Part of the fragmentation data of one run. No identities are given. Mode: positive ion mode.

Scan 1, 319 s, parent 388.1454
105.033  27
111.011  19
114.090  24
125.093  19
153.090  18
154.928  19
164.110  24
172.944  18
192.787  19
209.056  23
223.153  21
231.063  23
231.160  19
239.130  47
254.248  35
257.142  66
268.283  25
275.159  30
316.278  21
325.118  20
332.132  22
338.335  18
341.133  41
343.080  19
347.125  36
347.172  26
357.175  19
365.132  100
365.176  30
369.113  25
370.160  20
377.147  19
382.168  25
383.139  23
384.147  19
386.263  25

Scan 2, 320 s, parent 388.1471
93.075  14
97.106  15
115.074  14
134.087  15
148.990  16
149.158  16
162.100  15
186.064  16
197.040  18
239.055  14
239.134  52
250.143  21
254.248  14
257.143  46
258.139  17
259.137  24
271.213  15
275.161  36
281.081  23
293.168  20
300.081  17
307.155  20
307.197  18
316.211  15
328.173  16
331.129  17
341.137  14
347.116  46
350.128  17
359.143  17
360.139  15
365.135  100
366.132  26
377.870  19
382.293  21
383.135  39

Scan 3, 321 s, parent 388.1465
101.062  36
131.090  30
136.922  31
149.136  33
165.062  33
172.877  51
183.182  29
194.106  33
203.066  29
207.063  29
225.076  33
239.134  57
258.146  37
265.215  38
271.983  30
285.145  33
295.194  31
305.110  46
326.860  35
328.151  29
329.034  30
329.186  32
330.070  28
341.133  100
342.127  28
345.670  29
348.118  34
350.117  34
359.140  38
364.147  52
365.131  76
365.201  31
367.128  30
368.178  38
371.233  43
383.137  79

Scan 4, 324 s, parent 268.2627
95.080  11
102.061  9
105.068  7
110.072  9
124.121  9
134.102  9
138.019  9
149.097  11
149.116  11
151.016  10
172.103  16
184.054  7
184.073  6
184.092  10
185.126  14
186.114  9
195.140  9
206.119  8
209.078  9
209.119  11
209.191  10
211.204  6
212.215  7
217.197  10
223.120  8
229.126  9
230.051  6
236.085  11
249.173  9
249.225  7
250.158  7
251.112  6
251.197  6
254.095  9
257.095  13
268.261  100

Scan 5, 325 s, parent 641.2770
121.028  8
146.106  6
161.968  6
169.088  9
171.064  6
195.026  6
199.147  9
200.154  9
202.162  7
239.132  7
259.165  14
295.196  8
307.154  7
329.178  8
333.147  6
337.111  13
338.118  7
341.187  6
371.147  6
371.193  7
401.193  16
443.214  6
443.252  7
453.178  10
461.215  14
482.969  7
515.252  7
521.236  20
522.233  8
553.264  8
581.249  31
581.341  8
583.260  7
639.257  7
639.768  7
641.277  100

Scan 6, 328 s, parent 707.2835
146.107  10
205.108  9
229.085  11
245.134  10
267.161  9
275.126  13
305.096  8
324.105  14
329.207  10
333.209  11
337.108  13
351.185  9
351.222  9
355.265  9
365.135  100
365.187  12
365.254  10
365.737  8
366.140  27
367.145  8
369.148  10
413.195  8
495.034  10
498.091  9
509.130  9
523.268  10
609.231  12
652.785  8
664.295  10
665.413  11
680.711  9
685.239  8
688.243  9
693.395  10
705.225  11
705.461  11

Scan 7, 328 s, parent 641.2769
109.067  19
148.985  41
155.082  19
157.104  18
173.115  17
183.101  18
183.123  18
199.148  61
200.151  19
232.125  19
239.200  18
261.109  18
263.134  20
282.904  18
297.130  18
313.273  18
331.155  17
331.194  17
337.097  20
338.866  20
342.168  18
353.219  23
365.128  23
381.216  19
406.954  20
407.332  20
461.216  20
470.115  18
521.244  17
561.346  26
562.345  18
581.257  59
582.242  19
600.289  33
623.362  19
641.280  100

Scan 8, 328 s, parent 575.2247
105.031  11
125.099  12
142.937  10
162.100  10
163.109  12
166.062  11
211.070  9
227.126  11
259.092  11
261.111  36
262.071  9
263.118  11
267.112  10
267.142  10
275.113  9
276.196  11
280.055  10
286.238  10
296.202  9
319.095  11
319.134  11
334.743  13
335.186  11
337.104  100
337.246  11
338.113  18
347.027  10
357.209  9
365.134  39
366.142  10
397.231  10
399.235  18
416.199  10
457.263  12
554.899  11
557.327  17

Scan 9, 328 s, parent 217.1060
81.069  25
93.041  23
105.035  25
115.057  34
133.930  27
133.972  23
139.061  37
141.054  25
145.068  24
158.082  26
159.079  19
159.099  20
160.985  14
163.152  25
179.001  29
186.045  30
191.069  24
192.997  22
193.066  22
193.094  19
195.054  62
195.116  26
196.117  43
196.892  7
197.008  47
199.026  15
201.144  24
204.127  21
210.179  22
211.085  27
215.017  29
217.105  100

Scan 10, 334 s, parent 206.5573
81.032  5
105.033  100
106.037  11
107.038  5
109.100  4
113.910  5
123.115  7
125.987  5
134.077  4
142.959  7
150.977  5
160.991  43
161.992  5
177.074  5
179.000  37
180.001  8
184.185  7
186.053  6
193.082  8
195.049  77
196.122  6
197.011  13
197.120  6
204.053  21
205.051  5

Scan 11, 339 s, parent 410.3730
97.072  11
97.104  15
101.059  12
105.034  12
127.078  13
133.105  12
139.108  12
149.061  13
150.059  17
159.116  12
163.070  11
193.193  11
199.200  14
218.218  11
230.085  12
235.085  12
278.145  13
285.068  11
292.273  11
319.280  12
331.314  11
333.311  11
334.098  15
335.110  12
338.181  12
338.339  12
339.220  13
339.338  12
350.337  13
351.215  13
358.320  12
367.364  21
369.721  12
376.317  30
405.984  13
410.372  100

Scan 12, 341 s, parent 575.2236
127.116  8
139.077  8
141.092  10
155.010  9
213.172  7
215.752  9
245.012  8
254.993  12
255.123  8
255.978  8
258.098  7
261.111  48
262.115  15
263.892  8
264.121  8
265.137  8
270.986  7
291.074  8
326.216  9
334.102  9
337.105  100
338.106  33
339.109  11
339.252  8
352.139  9
365.141  21
369.246  7
383.155  8
385.253  7
398.210  8
412.241  10
446.250  7
451.782  8
461.263  7
532.036  7
539.417  12

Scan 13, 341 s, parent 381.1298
85.065  37
125.089  35
149.063  44
155.084  43
157.074  50
162.049  41
165.092  51
183.120  46
184.073  38
192.106  42
215.023  43
232.098  49
245.127  64
247.890  33
268.117  33
273.023  33
291.190  52
295.190  38
298.183  34
298.908  54
300.984  50
311.070  40
313.223  35
320.151  41
321.126  52
321.322  43
323.064  43
323.089  36
331.223  33
332.161  33
334.098  36
339.202  34
364.217  47
373.676  37
379.248  48
381.132  100

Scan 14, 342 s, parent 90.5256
79.017  100
87.001  79
88.022  85
88.035  100
89.019  99

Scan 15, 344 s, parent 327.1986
85.098  29
92.055  23
93.067  23
95.084  36
110.103  24
111.053  30
133.103  29
186.015  24
196.128  23
199.045  34
209.116  26
214.079  24
227.091  26
231.232  24
235.109  34
239.123  33
240.120  34
248.272  68
251.200  28
252.109  36
267.197  32
268.264  24
269.088  30
275.195  28
277.009  30
293.225  29
297.191  34
299.138  27
302.078  34
308.236  28
310.187  28
311.182  31
313.241  27
315.239  34
325.233  25
327.199  100

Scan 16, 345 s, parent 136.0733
109.466  20
126.498  4
131.003  38
136.072  100

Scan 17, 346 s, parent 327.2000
84.977  21
99.079  23
105.072  23
135.081  22
139.819  30
140.073  17
141.092  23
144.934  18
145.099  24
147.012  22
147.069  27
163.134  16
177.116  20
185.113  20
186.029  25
199.054  19
227.178  26
229.076  20
231.238  18
234.162  23
248.264  23
249.159  17
251.011  22
251.112  20
251.197  28
267.050  22
267.269  26
267.866  27
271.229  18
285.291  28
291.207  20
304.089  19
308.219  20
313.283  24
325.198  20
327.199  100

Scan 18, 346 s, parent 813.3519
91.053  10
122.087  13
181.107  10
199.118  11
209.135  16
210.138  11
251.179  14
269.170  13
291.224  10
311.198  16
312.192  10
333.187  9
363.152  10
365.131  13
371.218  13
423.900  13
425.190  11
441.262  11
454.234  10
548.352  10
565.340  10
569.721  12
607.406  11
653.262  11
697.312  10
733.237  12
733.348  10
743.334  12
752.403  10
753.327  19
754.351  10
755.405  10
756.395  13
776.086  10
811.327  10
813.353  100

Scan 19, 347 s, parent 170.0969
129.026  18
134.956  15
137.026  11
137.966  13
138.094  11
138.111  5
140.071  18
141.881  10
153.068  21
170.097  100

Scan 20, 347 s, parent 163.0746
95.084  25
97.043  23
100.993  15
105.033  56
120.974  14
125.982  13
127.983  19
134.059  23
139.986  36
143.990  15
149.014  18
163.072  100

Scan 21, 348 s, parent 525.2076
125.093  9
147.113  7
157.082  11
179.098  7
184.111  7
203.145  8
212.088  8
212.821  7
228.134  9
233.292  7
238.990  8
261.108  16
268.110  7
288.103  7
305.099  16
306.098  7
315.214  8
337.110  7
338.104  7
354.957  7
365.139  14
406.172  8
409.117  8
409.143  13
419.182  8
455.300  7
459.173  8
460.198  7
484.955  7
487.204  8
487.331  8
493.195  8
501.221  9
505.735  7
522.338  8
525.211  100

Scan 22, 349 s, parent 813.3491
99.120  14
153.088  19
166.080  14
167.090  14
195.113  22
197.130  21
197.146  16
224.155  14
237.993  19
279.154  16
282.272  16
299.147  13
311.203  24
314.223  16
326.123  19
347.179  14
371.161  18
371.222  13
393.197  14
393.219  16
402.172  14
409.243  18
471.219  17
515.988  18
545.204  15
574.265  18
577.325  14
621.104  14
633.282  18
706.085  20
753.323  26
754.342  28
755.324  16
773.302  17
811.357  19
813.349  100

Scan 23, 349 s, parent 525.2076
89.057  11
119.088  14
157.096  11
163.075  26
164.085  12
183.121  12
189.016  12
212.091  11
221.120  11
222.130  14
224.072  11
240.194  17
261.112  18
287.089  13
305.091  30
340.228  11
368.704  15
401.159  11
403.175  25
404.168  12
409.126  20
430.285  11
433.259  14
434.705  12
447.444  12
459.178  12
460.209  11
461.212  20
483.306  11
487.200  12
496.681  13
500.156  11
522.353  16
523.076  14
523.440  13
525.209  100

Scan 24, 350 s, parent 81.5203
77.660  12
78.863  7
79.018  100

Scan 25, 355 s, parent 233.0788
86.104  17
87.046  16
105.032  33
125.096  12
131.083  9
141.860  16
142.019  12
148.098  13
160.989  14
163.073  21
164.083  17
165.090  17
169.839  20
172.097  33
173.106  17
173.927  5
174.000  9
174.118  12
191.127  12
206.111  11
207.066  12
208.958  16
209.062  14
215.139  15
218.095  12
233.077  100

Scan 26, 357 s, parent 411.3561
95.049  12
115.076  12
123.120  13
128.102  15
205.168  13
208.172  15
210.187  11
223.133  13
224.200  11
225.150  12
227.127  13
238.211  17
243.167  16
254.250  12
265.072  14
275.264  15
313.167  13
313.214  13
322.317  13
330.185  12
331.194  12
333.304  12
340.188  18
341.289  12
344.200  15
350.343  14
370.359  14
371.161  32
373.231  13
376.320  17
377.332  13
380.165  11
394.345  14
403.221  14
405.167  13
411.361  100

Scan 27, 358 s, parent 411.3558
86.095  35
108.091  29
118.079  32
133.103  27
141.136  42
155.106  33
156.178  36
169.063  32
185.100  37
190.077  33
204.149  47
210.184  32
216.105  33
223.129  29
225.112  25
226.178  31
227.145  37
235.170  29
235.213  25
243.158  25
261.170  28
271.241  27
284.075  28
292.228  27
309.151  25
320.303  31
333.158  27
333.310  25
346.169  29
350.345  39
351.650  47
358.303  26
376.319  33
387.143  31
409.266  33
411.357  100

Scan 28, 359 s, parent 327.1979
85.098  34
87.044  37
95.086  27
97.098  31
109.100  34
111.080  44
121.101  32
125.036  34
149.046  29
149.068  29
161.086  29
167.073  27
170.124  41
195.116  33
199.051  29
206.983  40
226.217  25
233.044  28
251.040  25
252.046  32
267.281  33
273.229  36
279.111  40
282.188  34
283.168  24
284.156  32
287.176  42
291.210  32
292.089  38
299.169  34
303.189  26
307.259  26
319.656  28
325.238  25
325.317  38
327.198  100

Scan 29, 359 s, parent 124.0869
84.012  20
100.029  12
100.070  19
100.124  10
124.085  100

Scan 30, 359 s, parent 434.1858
115.044  42
115.073  46
166.093  39
199.074  41
215.093  44
223.138  41
225.177  45
233.199  39
241.145  45
242.083  40
251.304  36
252.115  43
257.188  34
267.161  37
287.190  45
290.207  42
291.146  36
299.279  38
306.201  35
324.907  45
331.213  87
332.225  50
346.195  47
349.324  35
352.128  44
393.163  100
394.155  44
397.698  39
404.267  48
405.156  40
407.154  42
411.177  81
412.192  39
414.448  37
419.189  35
431.329  39

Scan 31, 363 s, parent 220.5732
95.084  18
105.034  100
106.036  13
106.998  17
107.037  31
150.982  23
160.086  21
160.991  95
161.998  17
163.075  13
167.088  19
169.995  13
179.004  93
180.004  18
191.055  15
197.010  41
199.023  13
200.066  25
202.098  17
203.091  17
204.144  12
209.064  96
210.067  19
211.059  14
215.021  15
216.024  13
218.068  57

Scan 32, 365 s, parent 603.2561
117.070  11
125.102  9
136.113  8
163.070  10
177.058  12
189.044  9
194.128  9
228.048  9
232.162  11
259.095  8
260.085  8
261.111  100
261.172  9
262.113  34
263.116  8
272.954  12
290.712  11
303.158  10
309.162  9
331.216  10
343.146  10
348.173  11
350.306  10
363.171  10
365.034  10
365.136  96
366.145  71
367.134  14
389.757  11
391.152  8
409.755  10
428.316  8
429.086  9
431.189  9
432.709  12
503.238  8

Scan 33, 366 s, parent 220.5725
94.931  20
105.034  31
106.034  17
107.044  5
119.053  14
124.124  17
137.059  16
139.152  12
149.138  5
150.986  21
160.989  31
161.991  17
179.002  5
187.815  8
190.034  12
191.198  7
196.131  15
197.008  19
199.046  4
209.065  100
209.246  7
215.031  10
218.080  18
219.026  14

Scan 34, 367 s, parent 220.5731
105.034  100
106.040  18
116.151  8
129.035  12
131.076  15
137.049  8
150.982  9
153.994  6
160.990  30
179.001  35
179.024  8
179.112  12
180.004  15
181.003  11
196.986  9
197.010  30
197.118  12
198.015  10
199.012  9
201.146  10
205.775  10
207.066  14
209.065  56
210.023  11
210.064  17
215.024  12
216.021  7
218.078  12

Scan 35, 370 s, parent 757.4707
145.101  12
171.114  13
177.119  12
244.076  14
256.239  12
271.153  11
274.160  11
364.877  13
365.134  15
373.207  20
399.107  16
405.251  12
413.210  12
413.269  18
415.720  15
416.198  12
417.081  18
417.237  14
419.226  12
419.258  11
427.337  15
435.087  27
436.092  14
444.105  12
474.219  15
487.236  19
507.291  11
514.247  13
515.198  13
606.177  12
707.295  13
707.797  13
753.499  15
754.345  13
755.580  13
757.468  100

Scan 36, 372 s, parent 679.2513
95.086  4
131.828  5
149.056  4
155.112  5
160.987  5
184.076  4
205.128  4
235.158  4
319.192  9
335.121  4
335.220  7
336.144  4
337.105  82
337.201  7
338.110  16
338.195  4
339.112  8
339.333  7
345.212  5
347.161  5
352.183  4
356.229  4
365.136  100
366.138  43
367.143  7
441.330  4
456.350  5
481.083  4
509.273  4
511.771  5
631.299  4
634.681  4
657.813  4
659.420  4
676.355  4
677.348  4

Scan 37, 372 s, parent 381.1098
89.059  24
117.846  18
143.106  26
149.099  32
163.073  16
164.080  7
173.149  19
198.015  4
198.065  29
212.210  15
212.981  21
222.868  20
269.114  35
269.186  17
270.198  23
271.154  26
277.072  16
281.141  19
289.283  18
313.199  19
340.188  33
350.128  15
359.219  28
363.194  21
363.303  28
364.278  24
369.228  18
379.111  6
379.177  19
381.113  100

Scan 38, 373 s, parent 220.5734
81.034  4
105.034  88
106.034  4
110.033  6
139.927  5
150.987  3
160.992  22
163.075  10
164.075  4
164.978  4
168.998  4
175.007  4
178.999  23
184.819  3
189.046  3
191.058  3
193.091  5
197.012  34
198.012  4
200.059  6
203.979  4
204.960  3
209.031  4
209.064  100
210.064  8
211.053  4
215.021  14
218.069  4
219.038  3

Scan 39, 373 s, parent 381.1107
85.100  20
105.035  16
121.068  14
186.159  18
188.150  19
199.147  15
211.215  23
232.977  13
240.934  5
261.939  8
277.824  23
298.128  16
303.082  14
306.062  2
318.687  23
319.269  7
323.078  10
323.182  4
334.346  10
339.169  17
341.216  11
359.222  27
363.179  16
364.282  11
365.148  9
372.237  25
379.112  12
379.160  16
379.247  15
381.111  100

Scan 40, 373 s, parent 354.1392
79.047  14
99.079  14
103.078  13
105.033  100
106.037  34
115.057  12
125.127  14
149.056  14
150.980  14
163.075  73
164.075  12
187.026  12
207.140  18
221.085  20
223.061  12
233.068  12
258.088  17
264.096  13
277.211  15
281.106  26
283.038  15
285.068  14
286.067  14
293.116  31
299.106  12
307.075  11
310.292  13
313.287  17
314.298  12
315.289  15
323.071  12
326.155  15
331.220  13
334.186  12
346.081  14
354.140  89

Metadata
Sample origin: Homo sapiens
MS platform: maXis (Bruker Daltonics maXis series)
Preparation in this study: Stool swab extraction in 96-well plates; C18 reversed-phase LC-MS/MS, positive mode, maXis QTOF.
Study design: Human stool samples were profiled to compare high and low biomass swab and extraction approaches by LC-MS/MS. Runs include a dilution series of a stool sample and plate-based swab extractions.
Run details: material: human stool
Dataset: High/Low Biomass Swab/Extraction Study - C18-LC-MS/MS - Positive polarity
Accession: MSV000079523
